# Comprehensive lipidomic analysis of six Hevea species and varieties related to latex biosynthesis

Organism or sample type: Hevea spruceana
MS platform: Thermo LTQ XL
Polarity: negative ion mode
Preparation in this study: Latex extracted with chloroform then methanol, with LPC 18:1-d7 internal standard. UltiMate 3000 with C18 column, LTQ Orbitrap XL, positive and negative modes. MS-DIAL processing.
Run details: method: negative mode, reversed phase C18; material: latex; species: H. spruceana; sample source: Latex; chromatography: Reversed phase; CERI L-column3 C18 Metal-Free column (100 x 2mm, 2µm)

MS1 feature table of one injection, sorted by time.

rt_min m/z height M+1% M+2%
31.65 637.1 2.8e3 - -
31.67 501.1 1.0e4 - -
31.74 594.2 2.6e3 - -
31.75 1262.7 2.4e3 - -
31.76 250.1 2.4e3 - -
31.80 502.1 4.1e3 - -
31.80 1146.0 3.2e3 - -
31.80 1106.1 2.7e3 - -
31.82 543.1 5.2e3 - -
31.88 249.1 1.5e4 - -
31.98 880.4 2.0e3 - -
32.06 1262.7 2.0e3 - -
32.07 543.0 5.4e3 - -
32.11 250.2 1.8e3 - -
32.31 233.2 5.8e3 - -
32.32 250.1 1.7e3 - -
32.34 1106.1 3.1e3 - -
32.37 502.1 2.4e3 - -
32.44 304.9 4.0e3 - -
32.48 543.1 6.0e3 - -
32.49 304.9 5.5e3 - -
32.51 233.2 6.3e3 - -
32.52 243.0 3.3e3 - -
32.52 250.2 1.8e3 - -
32.54 1129.3 7.6e3 - -
32.61 1106.1 3.0e3 - -
32.66 1146.0 2.7e3 - -
32.68 502.1 2.4e3 - -
32.72 249.1 1.5e4 - -
32.74 425.1 2.4e3 - -
32.75 304.9 7.1e3 - -
32.79 1262.7 2.4e3 - -
32.85 1190.6 1.8e3 - -
32.91 233.1 4.0e3 - -
32.91 214.9 1.9e3 - -
32.92 543.1 6.3e3 - -
32.92 1262.7 2.5e3 - -
32.93 210.9 2.0e3 - -
33.00 304.9 8.9e3 - -
33.06 1122.3 3.2e3 - -
33.22 250.1 2.3e3 - -
33.23 1129.3 7.4e3 - -
33.26 242.9 2.0e3 - -
33.32 1122.2 2.6e3 - -
33.32 1262.7 2.4e3 - -
33.38 210.9 1.6e3 - -
33.40 543.0 6.9e3 - -
33.44 321.9 2.1e3 - -
33.45 642.1 3.9e3 - -
33.46 543.1 6.1e3 - -
33.46 250.1 1.9e3 - -
33.51 1163.0 2.1e3 - -
33.54 1190.6 2.0e3 - -
33.61 321.9 2.2e3 - -
33.63 543.1 7.9e3 - -
33.64 304.9 8.1e3 - -
33.66 249.1 1.5e4 - -
33.70 1146.0 3.0e3 - -
33.71 233.2 5.5e3 - -
33.71 214.9 2.8e3 - -
33.89 249.1 1.3e4 - -
33.96 1122.3 2.9e3 - -
34.02 233.2 5.8e3 - -
34.02 214.9 2.4e3 - -
34.03 1146.0 2.2e3 - -
34.10 642.1 3.5e3 - -
34.13 1106.1 3.0e3 - -
34.14 543.1 6.5e3 - -
34.15 249.1 1.6e4 18 -
34.15 233.2 6.3e3 - -
34.25 1262.7 2.1e3 - -
34.26 1129.4 7.0e3 - -
34.27 544.1 2.3e3 - -
34.28 1146.0 2.3e3 - -
34.37 211.0 2.3e3 - -
34.41 1190.6 2.5e3 - -
34.43 641.1 1.0e4 - -
34.44 1122.3 2.8e3 - -
34.61 304.9 4.6e3 - -
34.65 1146.0 2.8e3 - -
34.69 249.1 1.3e4 - -
